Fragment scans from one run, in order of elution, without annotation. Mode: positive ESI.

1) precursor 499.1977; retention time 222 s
151.042   75, 165.091   44, 225.142   43, 263.130   43, 277.111   46, 291.125   70, 291.158   50, 428.234   43, 471.251   53, 497.196   70
497.284   44, 499.198   999

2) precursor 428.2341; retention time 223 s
89.061   35, 111.042   6, 133.088   10, 137.067   5, 144.078   12, 145.019   11, 163.035   7, 177.115   17, 183.081   12, 189.046   16
207.056   10, 218.101   14, 232.072   52, 233.074   25, 240.114   6, 251.085   15, 262.126   7, 277.098   15, 305.138   6, 403.712   9
425.225   22, 425.728   36, 426.268   8, 428.234   999

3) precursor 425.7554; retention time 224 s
105.034   566, 133.087   615, 149.061   999, 150.064   484, 151.066   359, 197.014   270, 211.036   309, 215.027   292, 217.087   498, 230.072   480
232.071   772, 233.076   714, 240.114   384, 271.140   274, 423.234   594, 424.205   338

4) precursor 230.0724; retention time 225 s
77.040   134, 95.051   32, 100.992   55, 105.035   999, 106.039   71, 117.002   69, 145.019   118, 147.985   135, 149.061   389, 150.064   35
160.993   963, 161.996   62, 163.030   68, 165.996   84, 179.003   895, 180.007   58, 184.006   50, 197.014   589, 198.018   45, 215.025   241

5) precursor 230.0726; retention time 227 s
77.040   83, 95.051   44, 100.993   66, 105.035   999, 106.038   57, 117.003   61, 119.003   38, 145.018   71, 147.985   139, 149.062   314
160.993   881, 161.996   78, 163.030   52, 165.995   90, 179.004   791, 180.007   59, 184.004   38, 197.015   581, 215.025   301

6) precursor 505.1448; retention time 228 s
131.052   50, 160.994   79, 163.032   100, 179.002   46, 181.053   68, 197.012   66, 207.055   54, 233.073   173, 249.047   55, 251.088   47
267.057   221, 277.104   58, 293.141   56, 293.172   87, 295.053   151, 295.154   60, 295.195   71, 370.173   55, 458.233   60, 472.261   999
472.762   590, 473.266   139, 480.245   208, 480.744   57, 493.262   62, 502.278   130, 502.782   48, 503.267   55

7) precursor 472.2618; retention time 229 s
89.062   16, 133.087   17, 177.115   14, 189.045   8, 221.144   10, 229.078   5, 233.081   38, 249.150   9, 261.111   63, 262.121   9
263.129   28, 265.141   15, 267.125   15, 267.163   6, 283.093   9, 289.105   7, 301.102   5, 469.255   32, 469.754   26, 470.262   9
472.261   999

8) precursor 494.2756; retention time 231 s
133.089   7, 144.080   7, 177.113   6, 233.078   5, 251.165   8, 491.267   31, 491.765   19, 492.267   10, 494.275   999

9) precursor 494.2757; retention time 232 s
89.059   17, 125.098   8, 133.086   11, 144.077   8, 160.993   8, 165.094   9, 179.005   12, 209.085   8, 227.061   7, 229.080   8
233.080   21, 251.168   9, 267.053   11, 267.162   7, 277.094   7, 289.115   7, 315.232   16, 474.358   7, 475.216   10, 491.265   28
491.769   28, 492.266   10, 492.301   8, 492.766   10, 494.275   999

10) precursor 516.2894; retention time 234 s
133.089   9, 135.120   5, 137.098   8, 166.092   6, 177.117   9, 191.146   6, 211.174   10, 233.081   9, 305.138   21, 333.069   13
513.280   26, 513.782   14, 514.282   11, 516.290   999

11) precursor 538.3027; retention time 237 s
133.089   6, 144.079   7, 177.115   6, 277.106   16, 395.215   7, 477.251   22, 479.232   6, 535.295   16, 535.797   10, 536.300   7
538.302   999

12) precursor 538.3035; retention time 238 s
80.056   7, 89.060   24, 102.070   9, 107.053   7, 124.086   11, 133.088   43, 144.079   10, 146.098   9, 151.040   16, 177.114   22
178.118   7, 225.047   7, 233.081   17, 277.105   17, 325.131   25, 326.135   12, 326.208   8, 477.255   23, 521.318   8, 535.255   10
535.297   27, 535.791   9, 536.296   13, 538.303   999

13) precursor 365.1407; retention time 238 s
105.035   202, 160.995   264, 179.005   225, 249.111   291, 251.131   262, 267.059   169, 347.188   385, 349.202   379, 363.184   547, 363.216   512
365.145   999

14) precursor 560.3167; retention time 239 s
89.061   8, 133.087   12, 144.079   6, 177.115   6, 233.080   7, 249.152   12, 333.176   5, 337.110   25, 338.113   8, 349.164   8
349.202   8, 557.311   14, 557.812   13, 560.316   999

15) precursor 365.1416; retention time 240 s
149.066   139, 179.003   188, 243.096   244, 251.128   426, 259.094   199, 279.165   197, 281.075   166, 299.081   295, 317.092   226, 348.188   213
349.203   561, 349.254   149, 363.153   142, 363.189   514, 363.220   999, 365.142   798

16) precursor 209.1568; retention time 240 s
77.040   103, 81.071   47, 84.960   67, 91.056   36, 99.048   57, 105.035   999, 105.070   51, 106.037   73, 107.087   63, 109.069   47
120.046   35, 133.105   41, 149.062   214, 160.991   36, 167.036   34

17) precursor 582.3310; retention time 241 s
89.062   7, 133.088   13, 237.113   7, 365.139   11, 579.320   20, 579.826   9, 580.330   7, 582.331   999

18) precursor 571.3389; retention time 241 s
89.061   512, 133.088   999, 142.939   58, 144.080   488, 155.104   56, 166.094   178, 177.114   816, 178.116   78, 184.077   93, 188.105   57
211.125   48, 216.122   51, 221.144   156, 237.112   51, 291.158   54, 349.169   59, 351.191   53, 361.244   73, 363.187   49, 365.143   210
365.199   63, 393.217   72, 523.271   98, 525.295   84, 567.809   91, 568.313   125, 569.285   114, 569.322   168

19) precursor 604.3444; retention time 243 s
89.062   8, 133.088   11, 177.116   7, 221.143   5, 601.334   16, 601.838   9, 602.338   6, 604.344   999

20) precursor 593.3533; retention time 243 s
89.061   479, 102.069   53, 133.088   999, 134.089   64, 144.079   521, 166.094   236, 177.117   615, 181.051   101, 188.105   59, 221.142   187
261.108   49, 265.169   52, 279.162   109, 287.149   61, 331.176   92, 337.110   97, 349.168   52, 351.186   51, 365.143   78, 375.199   75
381.181   52, 419.221   54, 421.156   87, 437.253   62, 569.322   76, 589.825   58, 590.322   130, 591.322   79

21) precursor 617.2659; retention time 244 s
89.062   34, 107.052   10, 125.994   11, 133.089   51, 144.079   29, 166.092   10, 177.116   25, 221.143   13, 275.078   10, 287.951   11
289.949   18, 290.932   11, 317.121   14, 331.959   27, 335.102   35, 351.964   22, 353.962   14, 393.978   54, 413.985   40, 415.979   29
455.997   40, 457.994   15, 476.003   56, 477.996   81, 540.015   206, 558.025   79, 602.026   10, 617.266   999

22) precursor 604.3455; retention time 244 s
80.057   47, 87.046   51, 89.062   367, 102.070   114, 113.063   39, 117.091   45, 124.085   41, 131.072   29, 133.088   478, 134.092   52
146.095   57, 155.101   60, 177.114   120, 185.040   26, 199.129   26, 221.144   34, 289.112   37, 338.118   28, 349.073   27, 365.140   31
393.233   28, 501.188   36, 560.298   25, 601.333   37, 602.297   28, 604.344   999

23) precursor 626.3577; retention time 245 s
133.088   21, 477.008   18, 478.989   17, 540.014   22, 541.016   65, 559.027   18, 622.040   24, 623.041   566, 624.043   145, 626.358   999

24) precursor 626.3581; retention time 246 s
89.061   40, 133.088   112, 479.003   35, 541.017   88, 622.040   32, 623.041   999, 624.044   269, 626.358   533

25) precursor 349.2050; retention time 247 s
99.047   34, 149.064   69, 199.070   38, 205.087   46, 293.185   37, 331.194   64, 333.208   59, 347.191   130, 349.204   999

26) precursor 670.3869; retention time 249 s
89.060   10, 90.063   10, 131.072   9, 133.089   23, 143.110   9, 166.092   14, 177.116   12, 188.104   8, 667.380   42, 667.878   10
668.315   17, 668.376   16, 670.386   999

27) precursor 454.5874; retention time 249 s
89.061   320, 124.085   446, 133.089   976, 144.079   304, 160.996   268, 177.114   533, 218.104   259, 221.144   259, 227.060   314, 233.082   880
249.147   450, 253.153   382, 287.075   275, 391.211   453, 435.281   802, 437.223   323, 452.271   999, 452.916   614

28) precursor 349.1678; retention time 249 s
91.053   202, 105.035   313, 106.041   194, 149.058   322, 151.115   295, 153.093   290, 207.102   379, 291.157   197, 333.208   295, 347.188   482
349.172   999

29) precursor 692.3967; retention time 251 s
89.058   27, 124.084   40, 133.088   90, 144.080   19, 155.101   22, 177.116   50, 233.090   29, 337.117   27, 349.195   34, 365.153   20
485.226   38, 501.202   21, 503.237   19, 622.042   31, 689.391   19, 690.329   24, 692.396   999

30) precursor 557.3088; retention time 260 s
89.060   238, 102.068   112, 124.080   159, 133.086   521, 135.106   62, 144.076   145, 155.100   68, 177.113   198, 188.102   82, 203.067   123
233.078   87, 391.196   53, 437.239   74, 554.332   67, 555.306   143, 557.307   999

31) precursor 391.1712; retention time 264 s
83.086   189, 111.080   211, 125.097   172, 136.051   78, 139.074   175, 149.061   73, 149.097   96, 157.085   245, 213.114   73, 217.140   118
231.120   103, 245.135   75, 262.117   162, 265.144   76, 373.223   239, 375.215   84, 389.195   374, 391.173   999

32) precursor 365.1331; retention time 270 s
135.116   200, 179.000   185, 243.097   165, 289.181   176, 305.137   196, 307.186   307, 349.199   178, 363.176   527, 363.211   919, 365.134   999

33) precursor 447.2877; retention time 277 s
105.031   21, 147.981   23, 149.133   17, 151.074   19, 151.110   23, 160.988   68, 178.999   82, 197.010   39, 215.020   31, 235.091   27
261.110   110, 262.108   20, 277.069   24, 295.082   42, 309.166   21, 333.156   17, 433.244   21, 445.269   55, 447.288   999

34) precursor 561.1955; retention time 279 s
160.989   230, 179.000   272, 197.010   153, 215.021   77, 219.031   34, 237.042   39, 255.055   34, 261.108   383, 262.112   73, 277.072   243
278.079   35, 295.083   549, 296.086   91, 313.093   281, 314.096   32, 321.164   41, 323.077   999, 323.176   63, 324.079   186, 325.082   44
325.193   31, 341.087   305, 342.094   59, 353.221   31, 515.190   54

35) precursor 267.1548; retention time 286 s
95.085   60, 109.098   53, 207.137   101, 248.199   68, 267.155   999

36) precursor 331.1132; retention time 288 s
91.054   39, 93.068   37, 95.083   30, 105.032   64, 107.084   51, 109.099   43, 121.098   60, 133.102   29, 149.060   88, 160.988   31
249.182   81, 261.102   27, 331.113   999

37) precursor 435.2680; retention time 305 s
133.098   21, 418.255   28, 433.252   224, 435.266   999

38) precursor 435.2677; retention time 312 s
83.086   25, 123.116   38, 149.058   59, 155.103   26, 160.990   26, 317.172   48, 335.176   22, 336.185   25, 351.202   31, 417.266   31
432.259   33, 433.182   30, 433.212   49, 433.251   186, 435.269   999

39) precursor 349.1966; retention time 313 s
105.034   286, 121.028   327, 122.031   67, 149.059   900, 150.063   109, 160.989   83, 165.054   999, 166.056   75, 176.984   89, 179.001   108
194.995   41, 197.010   77, 215.022   51, 249.040   35, 283.045   36, 343.041   37, 347.138   44, 347.190   40, 347.214   57, 349.193   174

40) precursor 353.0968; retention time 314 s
81.070   36, 121.026   45, 163.074   29, 166.055   28, 215.021   29, 217.075   27, 233.075   31, 297.043   40, 351.211   111, 353.097   999

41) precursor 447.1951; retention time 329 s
93.069   49, 133.062   44, 149.058   54, 161.136   45, 163.072   85, 171.099   54, 177.125   48, 333.173   56, 345.193   44, 353.199   52
354.203   51, 361.224   44, 371.209   71, 411.155   51, 445.251   145, 445.310   104, 447.196   999

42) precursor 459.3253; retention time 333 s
95.086   35, 105.071   34, 125.093   44, 149.058   31, 233.074   35, 457.257   50, 457.305   248, 459.324   999

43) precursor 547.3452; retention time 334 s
81.067   81, 97.098   129, 125.096   352, 145.099   94, 171.101   226, 189.113   146, 207.099   97, 227.124   118, 233.078   134, 245.138   171
246.141   82, 249.148   82, 261.108   95, 307.089   529, 308.098   103, 335.180   94, 337.097   425, 338.106   143, 359.241   275, 369.224   78
387.232   295, 388.238   124, 433.282   205, 529.322   100, 530.274   84, 545.351   999

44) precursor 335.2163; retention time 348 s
149.057   48, 195.096   44, 229.071   58, 294.248   52, 333.166   61, 335.215   999

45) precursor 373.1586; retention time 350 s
105.032   122, 121.027   143, 133.101   57, 137.058   76, 163.074   79, 179.070   112, 217.117   45, 239.072   50, 251.086   60, 268.259   190
269.261   55, 358.189   48, 371.273   252, 373.158   999

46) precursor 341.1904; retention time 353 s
95.083   57, 105.033   248, 119.089   46, 121.100   47, 136.921   43, 161.055   44, 163.074   121, 285.129   204, 341.189   999

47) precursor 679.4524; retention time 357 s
227.121   13, 335.218   12, 337.102   280, 338.105   62, 349.144   12, 351.175   14, 357.283   13, 363.114   35, 363.217   19, 363.246   24
364.211   13, 365.133   381, 365.190   40, 365.226   65, 366.137   83, 366.200   12, 367.145   20, 415.275   62, 677.382   57, 677.441   75
677.882   22, 679.452   999

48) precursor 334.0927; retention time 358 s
105.033   487, 106.036   38, 149.058   999, 150.062   105, 160.990   148, 179.000   128, 197.010   84, 215.021   49

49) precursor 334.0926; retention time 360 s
105.033   502, 106.036   34, 149.058   999, 150.062   117, 160.990   146, 179.000   115, 197.010   85, 215.021   45

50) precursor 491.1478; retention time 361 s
105.033   635, 106.036   53, 149.058   927, 150.062   100, 160.990   150, 179.000   127, 197.011   98, 215.021   56, 249.041   86, 267.051   106
273.073   39, 285.062   52, 327.051   34, 334.092   999, 335.095   104, 345.061   43, 371.077   241, 372.080   48, 389.086   72, 475.102   561
476.104   152, 477.106   30

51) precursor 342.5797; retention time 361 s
77.038   67, 105.033   999, 106.036   63, 149.058   605, 150.061   89, 176.997   72, 182.973   43, 194.972   114, 196.951   49, 204.967   68
212.983   121, 220.987   114, 238.998   118, 265.013   112, 283.024   75

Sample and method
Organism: Homo sapiens
MS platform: maXis
This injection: treatment: before probiotic supplement; clinical group: pregnant; material: rectal swab; method: C18 RP-UHPLC, positive, Bruker maXis Impact
Project: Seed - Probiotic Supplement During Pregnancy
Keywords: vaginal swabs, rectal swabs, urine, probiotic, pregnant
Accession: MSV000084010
